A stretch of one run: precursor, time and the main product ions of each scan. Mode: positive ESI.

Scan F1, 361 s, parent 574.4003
peaks <- data.frame(Mz = c(135.1061, 441.4247, 453.8681, 481.4468, 483.2169, 487.4045, 488.4091, 516.5178, 539.3345, 551.3678, 556.0971, 557.4921, 564.9661, 566.1472),
  RelativeIntensity = c(16, 21, 15, 79, 14, 60, 100, 23, 18, 18, 36, 20, 30, 26))

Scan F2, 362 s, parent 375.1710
peaks <- data.frame(Mz = c(263.0468, 319.1093, 375.1722),
  RelativeIntensity = c(46, 100, 61))

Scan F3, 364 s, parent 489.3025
peaks <- data.frame(Mz = c(263.0396, 319.1070, 320.1123, 321.1149, 375.1711, 376.1751, 377.1778, 432.2359, 433.0952, 433.2407),
  RelativeIntensity = c(5, 4, 14, 12, 12, 57, 100, 3, 5, 17))

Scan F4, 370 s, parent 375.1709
peaks <- data.frame(Mz = c(263.0465, 319.1089, 375.1718),
  RelativeIntensity = c(46, 100, 59))

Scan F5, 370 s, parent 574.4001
peaks <- data.frame(Mz = c(254.2029, 292.2867, 336.3139, 360.3139, 432.3396, 487.4411, 488.4669, 499.7505, 517.2143, 529.6020, 555.5458, 556.4619, 565.8348, 574.3983),
  RelativeIntensity = c(16, 12, 12, 21, 29, 38, 100, 30, 25, 17, 13, 13, 29, 34))

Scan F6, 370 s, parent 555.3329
peaks <- data.frame(Mz = c(282.1256, 339.1952, 433.0401, 443.4018, 482.9082, 487.2573, 495.3435, 497.3119, 499.3115, 513.2457, 525.1647, 537.4348, 543.6907, 546.6946),
  RelativeIntensity = c(46, 21, 29, 23, 64, 100, 48, 19, 19, 24, 26, 87, 19, 71))

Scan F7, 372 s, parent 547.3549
peaks <- data.frame(Mz = c(327.1803, 431.4969, 473.2374, 487.2074, 488.3498, 490.1547, 491.2091, 509.1874, 528.5310, 529.3095, 530.4178),
  RelativeIntensity = c(4, 4, 5, 100, 33, 4, 29, 3, 10, 43, 74))

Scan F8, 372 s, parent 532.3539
peaks <- data.frame(Mz = c(319.1085, 375.1714, 431.2340, 487.2965, 532.3544),
  RelativeIntensity = c(3, 100, 84, 30, 5))

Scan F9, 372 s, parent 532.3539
peaks <- data.frame(Mz = c(431.2011, 487.2064),
  RelativeIntensity = c(23, 100))

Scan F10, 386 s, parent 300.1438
peaks <- data.frame(Mz = c(126.1150, 168.0656, 198.1650, 210.2352, 212.0937, 239.7767, 240.7732, 246.2420, 254.1676, 256.1824, 264.3041, 272.2560, 282.1685, 283.2638),
  RelativeIntensity = c(6, 9, 5, 10, 6, 22, 5, 12, 8, 9, 56, 12, 100, 83))

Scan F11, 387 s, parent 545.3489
peaks <- data.frame(Mz = c(184.0730, 185.0766, 204.9831, 345.1364),
  RelativeIntensity = c(100, 22, 5, 7))

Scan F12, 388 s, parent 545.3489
peaks <- data.frame(Mz = c(184.0534, 185.1550, 345.2483, 485.2353, 486.2759, 487.2663, 489.2218, 501.1175, 509.3336, 526.4703, 527.3663, 528.3923, 536.7195, 545.3539),
  RelativeIntensity = c(78, 11, 14, 31, 16, 17, 6, 7, 6, 20, 100, 9, 6, 59))

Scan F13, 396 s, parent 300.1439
peaks <- data.frame(Mz = c(168.1052, 185.1730, 207.0052, 226.1842, 240.0676, 241.0513, 241.9707, 245.2836, 246.2939, 258.7217, 264.1447, 265.1863, 281.2530, 283.3386),
  RelativeIntensity = c(12, 8, 7, 10, 19, 8, 9, 9, 25, 8, 100, 10, 22, 73))

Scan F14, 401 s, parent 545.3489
peaks <- data.frame(Mz = c(104.1066, 184.0731, 192.9570, 210.9669, 227.0842, 345.1365, 363.1457, 371.1617, 413.2868, 442.3143, 460.3244, 485.1197, 486.3051, 527.3235),
  RelativeIntensity = c(36, 90, 27, 13, 10, 80, 20, 12, 15, 100, 27, 10, 34, 16))

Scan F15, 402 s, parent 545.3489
peaks <- data.frame(Mz = c(184.0948, 345.1111, 405.2404, 460.0513, 473.4926, 474.1391, 485.0709, 486.2118, 487.3249, 503.0714, 509.1046, 526.5066, 527.3295, 528.3820),
  RelativeIntensity = c(9, 18, 9, 9, 68, 22, 72, 100, 22, 9, 8, 10, 49, 13))

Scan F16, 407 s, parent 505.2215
peaks <- data.frame(Mz = c(445.3980, 447.1416, 449.1227, 461.3555, 471.3496, 487.3549, 488.3214),
  RelativeIntensity = c(5, 4, 4, 3, 3, 28, 100))

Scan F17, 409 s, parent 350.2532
peaks <- data.frame(Mz = c(115.0936, 117.0728, 133.1042, 135.0836, 143.0886, 171.1198, 218.1569, 350.2537),
  RelativeIntensity = c(15, 4, 6, 3, 15, 100, 7, 10))

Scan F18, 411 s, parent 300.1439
peaks <- data.frame(Mz = c(165.1599, 168.2122, 200.2303, 238.9604, 240.1884, 241.2533, 245.1450, 254.2474, 255.7965, 264.3133, 281.2293, 282.2711, 283.2780, 285.2833),
  RelativeIntensity = c(16, 29, 18, 16, 35, 21, 15, 22, 20, 28, 26, 100, 84, 19))

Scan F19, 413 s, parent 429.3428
peaks <- data.frame(Mz = c(163.0909, 191.1742, 318.9375, 341.0702, 369.0752, 371.2571, 393.1532, 397.3613, 401.3205, 410.4189, 411.3529, 412.3275),
  RelativeIntensity = c(6, 9, 5, 11, 6, 100, 5, 4, 40, 5, 13, 4))

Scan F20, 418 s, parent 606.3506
peaks <- data.frame(Mz = c(103.0207, 117.0728, 133.0858, 145.0680, 147.0472, 189.0940, 191.0733, 221.0842, 235.0994),
  RelativeIntensity = c(9, 4, 4, 23, 100, 13, 22, 12, 4))

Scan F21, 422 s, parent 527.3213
peaks <- data.frame(Mz = c(135.1091, 191.1079, 227.0118, 388.2995, 398.0898, 401.1415, 454.1004, 471.1839, 508.7693, 510.1818),
  RelativeIntensity = c(4, 52, 19, 5, 49, 43, 44, 3, 5, 100))

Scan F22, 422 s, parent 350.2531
peaks <- data.frame(Mz = c(115.0936, 117.0729, 133.1042, 135.0836, 143.0886, 171.1197, 218.1568, 350.2536),
  RelativeIntensity = c(15, 4, 6, 3, 15, 100, 8, 9))

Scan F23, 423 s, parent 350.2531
peaks <- data.frame(Mz = c(115.0404, 143.0534, 144.1225, 171.1200, 218.0924, 332.2515, 333.2680),
  RelativeIntensity = c(4, 6, 5, 100, 94, 8, 18))

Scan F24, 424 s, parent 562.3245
peaks <- data.frame(Mz = c(103.0207, 117.0729, 145.0679, 147.0471, 161.0992, 189.0940, 191.0734, 221.0842, 233.1203, 235.0995),
  RelativeIntensity = c(10, 5, 44, 100, 5, 29, 18, 10, 3, 5))

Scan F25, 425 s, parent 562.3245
peaks <- data.frame(Mz = c(147.0186, 309.1310, 353.1809, 365.1656, 526.6523, 527.2776, 544.5156, 545.2758, 562.3199),
  RelativeIntensity = c(4, 5, 4, 100, 10, 41, 3, 7, 3))

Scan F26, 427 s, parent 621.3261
peaks <- data.frame(Mz = c(127.0152, 184.0731, 227.0678, 251.0860, 252.0883, 253.0821, 281.2464, 311.2584, 353.0772, 425.2272, 426.2276, 427.2280, 437.2655, 565.2108),
  RelativeIntensity = c(14, 40, 27, 7, 6, 7, 8, 28, 3, 3, 4, 9, 100, 7))

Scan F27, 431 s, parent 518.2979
peaks <- data.frame(Mz = c(103.0203, 117.0728, 133.0859, 145.0678, 146.9816, 147.0471, 189.0939, 191.0731, 221.0850, 233.1199, 313.2732, 321.1734, 357.1465, 459.2474),
  RelativeIntensity = c(9, 7, 5, 84, 100, 55, 32, 18, 8, 9, 73, 5, 8, 86))

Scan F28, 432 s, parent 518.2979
peaks <- data.frame(Mz = c(265.1214, 309.2000, 321.1546, 353.0414, 411.1658, 459.2671, 482.0085, 483.2259, 501.3702),
  RelativeIntensity = c(3, 3, 100, 5, 4, 53, 3, 58, 16))

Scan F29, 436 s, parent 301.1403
peaks <- data.frame(Mz = c(177.1696, 193.1839, 205.1237, 217.0907, 240.2445, 241.2049, 243.1433, 245.1962, 255.1601, 257.2301, 259.2444, 273.3112, 283.1908, 284.1170),
  RelativeIntensity = c(7, 11, 10, 12, 54, 23, 8, 51, 31, 11, 20, 25, 100, 9))

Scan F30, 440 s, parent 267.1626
peaks <- data.frame(Mz = c(109.1156, 123.1022, 127.1555, 129.1222, 130.1501, 167.1842, 169.0776, 176.1924, 177.0310, 209.1853, 211.0641, 225.1814, 231.1442, 249.2898),
  RelativeIntensity = c(9, 21, 9, 9, 9, 8, 17, 14, 11, 14, 11, 10, 16, 100))

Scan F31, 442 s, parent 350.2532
peaks <- data.frame(Mz = c(115.0745, 143.0697, 144.1094, 171.0938, 218.0989, 226.1425, 332.2622, 333.2297),
  RelativeIntensity = c(3, 6, 6, 100, 85, 7, 7, 13))

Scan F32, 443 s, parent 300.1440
peaks <- data.frame(Mz = c(90.0577, 254.2854, 272.2314, 282.3543, 283.2484),
  RelativeIntensity = c(15, 100, 4, 14, 12))

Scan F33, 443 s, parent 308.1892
peaks <- data.frame(Mz = c(102.0694, 129.0484, 171.1163, 176.1052, 218.1524, 267.1454, 285.1032, 290.2091, 291.2961),
  RelativeIntensity = c(6, 30, 42, 69, 40, 100, 14, 16, 5))

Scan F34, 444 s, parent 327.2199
peaks <- data.frame(Mz = c(267.1628, 268.1664, 285.1735, 286.1768),
  RelativeIntensity = c(100, 27, 31, 8))

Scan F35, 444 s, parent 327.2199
peaks <- data.frame(Mz = c(267.1318, 268.1423, 285.0758, 309.2373, 310.2408),
  RelativeIntensity = c(100, 14, 13, 6, 3))

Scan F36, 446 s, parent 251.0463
peaks <- data.frame(Mz = c(86.0609, 117.0741, 121.1208, 123.1392, 149.1729, 152.1559, 191.1311, 195.1527, 205.1695, 207.0519, 208.1935, 209.2394, 223.2447, 233.2758),
  RelativeIntensity = c(7, 9, 18, 8, 8, 7, 8, 6, 12, 8, 9, 20, 8, 100))

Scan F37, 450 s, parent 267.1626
peaks <- data.frame(Mz = c(83.0974, 95.1240, 111.1476, 123.0648, 129.1251, 139.1627, 151.1020, 169.1884, 176.0750, 177.1953, 209.1018, 211.1371, 249.1908, 264.2158),
  RelativeIntensity = c(11, 7, 17, 9, 7, 8, 11, 14, 7, 16, 9, 10, 100, 8))

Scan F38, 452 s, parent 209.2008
peaks <- data.frame(Mz = c(121.0632, 139.1667, 148.9961, 153.1853, 166.1620, 167.0580, 191.0668, 192.0737),
  RelativeIntensity = c(6, 22, 79, 7, 5, 39, 100, 4))

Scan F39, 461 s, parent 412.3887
peaks <- data.frame(Mz = c(101.8867, 114.9317, 122.1504, 161.9795, 168.8155, 189.0158, 244.9040, 292.1984, 301.1410, 327.0770, 328.0807, 335.2123, 370.1272, 374.3068),
  RelativeIntensity = c(12, 12, 12, 12, 13, 21, 13, 12, 66, 27, 100, 15, 31, 12))

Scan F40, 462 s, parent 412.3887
peaks <- data.frame(Mz = c(255.1970, 269.1696, 294.2604, 301.1726, 352.3910, 353.3384, 354.2161, 354.9541, 370.1678, 371.1512, 380.3654, 394.3170, 395.2888, 403.3706),
  RelativeIntensity = c(18, 53, 22, 32, 38, 29, 90, 20, 89, 19, 19, 66, 100, 23))

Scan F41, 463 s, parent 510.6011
peaks <- data.frame(Mz = c(133.0839, 134.0902, 162.1105, 163.1166, 164.1228, 191.0894, 192.0955, 193.1015, 209.1221, 210.1284, 255.2318),
  RelativeIntensity = c(5, 5, 9, 49, 31, 42, 100, 37, 3, 75, 11))

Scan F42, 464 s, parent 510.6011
peaks <- data.frame(Mz = c(162.1013, 163.1504, 164.1627, 191.1047, 192.1121, 193.0971, 209.1833, 210.1286, 211.0985, 255.2474, 491.6786, 492.7086, 493.4542),
  RelativeIntensity = c(4, 14, 4, 16, 36, 14, 5, 100, 6, 5, 40, 74, 24))

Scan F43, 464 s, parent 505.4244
peaks <- data.frame(Mz = c(146.1108, 159.0825, 188.0708, 189.0774, 205.1479, 206.1033, 231.2368, 308.2986, 371.1631, 376.1778, 385.1777, 400.9799, 411.2067, 415.3459),
  RelativeIntensity = c(19, 18, 66, 46, 100, 49, 15, 17, 37, 22, 22, 19, 48, 75))

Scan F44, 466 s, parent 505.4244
peaks <- data.frame(Mz = c(411.2739, 445.1917, 447.3611, 469.5583, 487.4168, 488.3394),
  RelativeIntensity = c(5, 3, 100, 3, 13, 18))

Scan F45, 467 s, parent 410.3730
peaks <- data.frame(Mz = c(125.0989, 324.9671, 349.3360, 350.2495, 351.1806, 352.2982, 366.3864, 369.0797, 374.4139, 391.3018, 392.3958, 393.2684, 401.7076),
  RelativeIntensity = c(6, 3, 5, 15, 6, 100, 16, 11, 7, 5, 27, 75, 4))

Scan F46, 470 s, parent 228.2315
peaks <- data.frame(Mz = c(74.0255, 100.1288, 109.0964, 110.9792, 130.1497, 158.1618, 168.8011, 172.1670, 175.2125, 187.0056, 193.2170, 210.2182, 211.1817),
  RelativeIntensity = c(20, 14, 13, 9, 13, 18, 13, 21, 36, 8, 75, 38, 100))

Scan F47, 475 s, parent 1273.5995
peaks <- data.frame(Mz = c(337.0257, 393.0861, 469.1136, 525.1815, 581.2420, 637.3057, 1125.5785),
  RelativeIntensity = c(3, 8, 4, 24, 100, 24, 3))

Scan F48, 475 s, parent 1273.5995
peaks <- data.frame(Mz = c(525.2144, 581.2721, 637.3174, 637.9754),
  RelativeIntensity = c(13, 39, 100, 3))

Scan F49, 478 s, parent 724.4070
peaks <- data.frame(Mz = c(266.2408, 379.2464, 388.1696, 481.8608, 515.7780, 549.5329, 553.5938, 598.3697, 637.3978, 638.3703, 650.3432, 659.3922, 687.1113, 706.4844),
  RelativeIntensity = c(6, 7, 8, 9, 10, 6, 11, 9, 42, 100, 12, 21, 6, 42))

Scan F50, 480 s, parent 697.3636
peaks <- data.frame(Mz = c(637.3369, 638.3126, 641.3101, 659.3159, 660.3821, 688.5196),
  RelativeIntensity = c(100, 15, 3, 57, 14, 15))

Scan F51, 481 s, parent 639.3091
peaks <- data.frame(Mz = c(338.0265, 393.0863, 394.0893, 395.0913, 526.1840, 527.1859, 582.2457, 583.2482, 639.3111),
  RelativeIntensity = c(3, 4, 8, 6, 15, 29, 22, 100, 15))

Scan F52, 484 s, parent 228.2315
peaks <- data.frame(Mz = c(115.9704, 148.1568, 151.1969, 169.9664, 175.1350, 182.0795, 191.9690, 193.1129, 210.2342, 211.1783),
  RelativeIntensity = c(17, 4, 12, 6, 13, 6, 5, 50, 29, 100))

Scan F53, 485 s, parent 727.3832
peaks <- data.frame(Mz = c(369.1819, 525.1669, 557.2073, 581.2320, 613.2684, 614.2718, 669.3303, 670.3343, 727.3767),
  RelativeIntensity = c(35, 6, 17, 5, 69, 3, 100, 8, 6))

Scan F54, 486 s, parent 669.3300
peaks <- data.frame(Mz = c(181.0262, 245.0940, 283.1096, 313.1201, 314.1239, 369.1827, 370.1861, 383.1983, 501.1444, 557.2073, 558.2098, 613.2695, 614.2732, 669.3320),
  RelativeIntensity = c(19, 8, 12, 31, 4, 100, 16, 3, 4, 52, 11, 88, 25, 40))

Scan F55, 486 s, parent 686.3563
peaks <- data.frame(Mz = c(174.0310, 189.0302, 226.0627, 230.0938, 241.0617, 245.0933, 369.1817, 386.2083, 401.2083, 457.1546, 469.0921, 557.2097, 613.2670, 669.3293),
  RelativeIntensity = c(5, 8, 9, 30, 11, 26, 29, 100, 77, 6, 6, 12, 24, 23))

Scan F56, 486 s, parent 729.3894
peaks <- data.frame(Mz = c(313.1190, 369.1823, 370.1857, 371.1902, 552.4080, 557.1974, 558.2087, 559.2109, 613.2689, 614.2717, 615.2748, 669.3295, 670.3347, 671.3372),
  RelativeIntensity = c(7, 30, 28, 7, 4, 9, 20, 9, 27, 83, 50, 18, 100, 62))

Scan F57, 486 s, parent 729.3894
peaks <- data.frame(Mz = c(669.4783, 670.3806, 671.3463),
  RelativeIntensity = c(22, 100, 27))

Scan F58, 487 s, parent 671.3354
peaks <- data.frame(Mz = c(181.0259, 283.1093, 313.1197, 314.1233, 315.1254, 369.1823, 370.1855, 371.1880, 557.2062, 558.2094, 559.2115, 614.2719, 615.2749, 671.3381),
  RelativeIntensity = c(23, 10, 23, 22, 9, 60, 86, 45, 10, 48, 46, 76, 100, 55))

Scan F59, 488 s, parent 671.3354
peaks <- data.frame(Mz = c(369.2309, 370.2037, 558.2205, 613.6601, 614.3193, 615.1076),
  RelativeIntensity = c(5, 6, 7, 23, 100, 29))

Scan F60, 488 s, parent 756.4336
peaks <- data.frame(Mz = c(111.8905, 165.0581, 229.8257, 237.9142, 288.9347, 313.1096, 322.0330, 369.1821, 557.2101, 613.2671, 617.2830, 669.3309, 694.0349, 702.1228),
  RelativeIntensity = c(6, 7, 6, 6, 6, 7, 7, 34, 15, 87, 7, 100, 7, 7))

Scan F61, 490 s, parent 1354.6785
peaks <- data.frame(Mz = c(613.3986, 669.4268, 686.4723, 775.4318, 1294.6060, 1354.6964),
  RelativeIntensity = c(16, 100, 8, 8, 5, 15))

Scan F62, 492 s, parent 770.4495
peaks <- data.frame(Mz = c(669.3601, 670.3819),
  RelativeIntensity = c(100, 4))

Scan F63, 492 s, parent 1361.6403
peaks <- data.frame(Mz = c(691.2982, 692.2889, 693.2647),
  RelativeIntensity = c(65, 100, 62))

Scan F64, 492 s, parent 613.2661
peaks <- data.frame(Mz = c(181.0263, 189.0314, 227.0473, 245.0942, 283.1099, 297.1257, 313.1203, 314.1240, 369.1830, 370.1864, 501.1448, 557.2079, 558.2105, 613.2703),
  RelativeIntensity = c(49, 14, 13, 13, 25, 7, 100, 18, 100, 23, 10, 61, 21, 28))

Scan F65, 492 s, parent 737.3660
peaks <- data.frame(Mz = c(181.0258, 283.1093, 313.1194, 369.1820, 557.2063, 613.2679, 669.3304),
  RelativeIntensity = c(4, 4, 10, 54, 28, 100, 96))

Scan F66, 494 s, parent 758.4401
peaks <- data.frame(Mz = c(669.3849, 670.3946, 671.3741),
  RelativeIntensity = c(19, 100, 17))

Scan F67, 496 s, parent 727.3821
peaks <- data.frame(Mz = c(136.1800, 145.9545, 172.0995, 291.9242, 313.1200, 369.1820, 392.4041, 468.7870, 557.2019, 605.5084, 613.2684, 656.1796, 669.3309, 727.3898),
  RelativeIntensity = c(4, 5, 5, 5, 9, 38, 5, 5, 24, 5, 68, 6, 100, 7))

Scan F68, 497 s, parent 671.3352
peaks <- data.frame(Mz = c(181.0258, 283.1090, 284.1123, 313.1194, 314.1231, 369.1820, 370.1853, 371.1878, 557.2060, 558.2092, 559.2113, 614.2714, 615.2746, 671.3378),
  RelativeIntensity = c(24, 11, 9, 25, 25, 66, 94, 44, 12, 52, 44, 85, 100, 51))

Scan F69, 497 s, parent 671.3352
peaks <- data.frame(Mz = c(369.2138, 370.2205, 558.2546, 559.2519, 613.4427, 614.3771, 615.2585),
  RelativeIntensity = c(4, 6, 6, 4, 13, 100, 65))

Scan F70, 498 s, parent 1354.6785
peaks <- data.frame(Mz = c(669.4875, 686.5575, 691.3810, 693.5057, 775.3565, 892.3340, 1098.6737, 1280.7583, 1293.4180, 1294.9320),
  RelativeIntensity = c(15, 18, 100, 23, 8, 6, 4, 10, 21, 5))

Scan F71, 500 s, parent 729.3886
peaks <- data.frame(Mz = c(669.4647, 670.4164, 671.4012),
  RelativeIntensity = c(18, 100, 47))

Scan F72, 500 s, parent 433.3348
peaks <- data.frame(Mz = c(134.0902, 136.1058, 162.1104, 163.0947, 163.1166, 164.1006, 191.1115, 192.0956, 204.0988, 205.1050, 206.1109, 223.1378, 372.3088, 373.3146),
  RelativeIntensity = c(4, 5, 20, 5, 67, 6, 8, 4, 6, 100, 97, 50, 5, 19))

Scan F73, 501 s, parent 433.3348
peaks <- data.frame(Mz = c(205.1522, 206.1354, 223.1763, 372.3406, 373.3515, 400.3780, 401.3204, 414.3820, 415.3514),
  RelativeIntensity = c(14, 12, 100, 5, 16, 22, 63, 10, 14))

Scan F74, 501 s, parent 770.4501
peaks <- data.frame(Mz = c(423.2256, 552.1872, 610.3517, 669.3662, 671.5488),
  RelativeIntensity = c(6, 7, 10, 100, 4))

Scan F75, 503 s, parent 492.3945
peaks <- data.frame(Mz = c(193.0779, 424.3475, 433.4007, 434.4229, 447.3835, 448.4447, 453.2936, 456.0899, 460.4963, 464.7635, 473.3832, 474.3703, 475.3388, 483.8423),
  RelativeIntensity = c(24, 18, 86, 100, 45, 23, 18, 23, 21, 47, 44, 65, 63, 19))

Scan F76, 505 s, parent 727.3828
peaks <- data.frame(Mz = c(239.0316, 241.2854, 304.1861, 369.1812, 371.1255, 404.3637, 427.1873, 557.2039, 596.5333, 613.2679, 615.2131, 645.9517, 669.3309, 671.2747),
  RelativeIntensity = c(25, 7, 7, 26, 25, 6, 100, 14, 6, 67, 18, 6, 76, 28))

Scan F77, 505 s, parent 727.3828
peaks <- data.frame(Mz = c(427.1822, 669.3038, 671.2540),
  RelativeIntensity = c(11, 100, 21))

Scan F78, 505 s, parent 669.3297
peaks <- data.frame(Mz = c(181.0260, 245.0938, 283.1092, 313.1197, 339.1721, 369.1824, 383.1981, 501.1446, 557.2065, 613.2686, 669.3311),
  RelativeIntensity = c(16, 8, 12, 28, 3, 100, 3, 4, 50, 91, 43))

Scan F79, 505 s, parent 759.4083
peaks <- data.frame(Mz = c(189.0309, 241.0621, 245.0934, 301.1557, 371.1973, 401.2081, 402.2115, 701.3574, 702.3593),
  RelativeIntensity = c(4, 11, 19, 3, 4, 100, 16, 11, 4))

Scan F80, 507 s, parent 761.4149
peaks <- data.frame(Mz = c(189.0303, 241.0625, 242.0667, 245.0931, 246.0964, 301.1537, 401.2082, 402.2115, 403.2143, 693.3168, 694.3149, 695.3203, 702.3577, 703.3653),
  RelativeIntensity = c(8, 13, 7, 21, 12, 3, 73, 100, 28, 5, 3, 4, 15, 11))

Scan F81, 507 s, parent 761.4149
peaks <- data.frame(Mz = c(701.4449, 702.3612, 703.2730),
  RelativeIntensity = c(11, 100, 19))

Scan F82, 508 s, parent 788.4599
peaks <- data.frame(Mz = c(241.0625, 245.0931, 301.1552, 371.1921, 401.2080, 572.2381, 701.3616),
  RelativeIntensity = c(10, 19, 4, 3, 100, 3, 9))

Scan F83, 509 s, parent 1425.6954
peaks <- data.frame(Mz = c(723.4015, 724.3967, 725.3795),
  RelativeIntensity = c(68, 100, 62))

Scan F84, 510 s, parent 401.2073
peaks <- data.frame(Mz = c(189.0387, 241.0843, 245.0702, 301.0760, 345.1548),
  RelativeIntensity = c(31, 6, 100, 4, 5))

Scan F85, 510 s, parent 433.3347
peaks <- data.frame(Mz = c(133.1079, 162.1103, 163.0938, 163.1165, 164.1005, 191.1115, 192.0958, 204.0987, 205.1048, 206.1109, 223.1377, 372.3083, 373.3142, 415.3279),
  RelativeIntensity = c(7, 19, 4, 64, 5, 8, 4, 7, 100, 96, 58, 6, 22, 4))

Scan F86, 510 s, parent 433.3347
peaks <- data.frame(Mz = c(133.1579, 205.0957, 206.0899, 223.1465, 372.3233, 373.2905, 400.2900, 401.2957, 414.3571, 415.3898),
  RelativeIntensity = c(4, 14, 12, 100, 5, 15, 21, 63, 9, 22))

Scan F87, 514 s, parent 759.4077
peaks <- data.frame(Mz = c(189.0307, 241.0618, 245.0933, 371.1971, 401.2081, 701.3571),
  RelativeIntensity = c(5, 10, 16, 3, 100, 12))

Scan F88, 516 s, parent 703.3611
peaks <- data.frame(Mz = c(189.0348, 245.1133, 401.2838, 402.1749, 403.0876, 646.2856, 647.2704),
  RelativeIntensity = c(3, 4, 77, 100, 30, 7, 4))

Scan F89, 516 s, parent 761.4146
peaks <- data.frame(Mz = c(153.1444, 189.0303, 241.0616, 245.0930, 246.0970, 397.6950, 401.2082, 402.2114, 403.2130, 533.9620, 669.4904, 693.3150, 694.3339, 702.3538),
  RelativeIntensity = c(4, 6, 15, 23, 7, 4, 73, 100, 24, 4, 4, 6, 5, 14))

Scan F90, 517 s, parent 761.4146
peaks <- data.frame(Mz = c(701.5551, 702.3793, 703.3114),
  RelativeIntensity = c(12, 100, 34))

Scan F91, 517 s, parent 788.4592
peaks <- data.frame(Mz = c(184.8829, 241.0634, 245.0938, 286.0396, 305.7556, 321.7346, 371.1979, 395.9897, 401.2082, 543.2135, 589.6704, 629.0263, 701.3541),
  RelativeIntensity = c(4, 8, 14, 4, 3, 3, 3, 4, 100, 3, 3, 3, 11))

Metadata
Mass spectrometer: LTQ Velos ETD
Run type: pooled QC
Method: lipidomics LC-MS/MS positive mode
Data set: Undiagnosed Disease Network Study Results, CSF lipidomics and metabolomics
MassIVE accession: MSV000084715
